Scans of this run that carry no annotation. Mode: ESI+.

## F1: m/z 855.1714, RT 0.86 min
158.973 = 174
174.969 = 270
202.965 = 339
216.981 = 125
260.971 = 107
261.003 = 105
277.002 = 221
290.981 = 1000
307.013 = 153
332.991 = 309
351.001 = 246
393.012 = 281
423.024 = 118
513.053 = 95

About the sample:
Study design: Pooled quality control sample made from 199 apple fruit samples was analysed by data-dependent iterative MS/MS to support metabolite annotation. Runs differ only in collision energy (20 eV or 40 eV) with five injections each.
This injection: run type: pooled QC; method: positive ESI, C18, iterative data-dependent MS/MS, collision energy 40 eV
Data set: Apple Fruit Methanolic Extraction of Metabolites - Data Dependent LC-MSMS
Keywords: apple, methanol, fruit, food, metabolomics
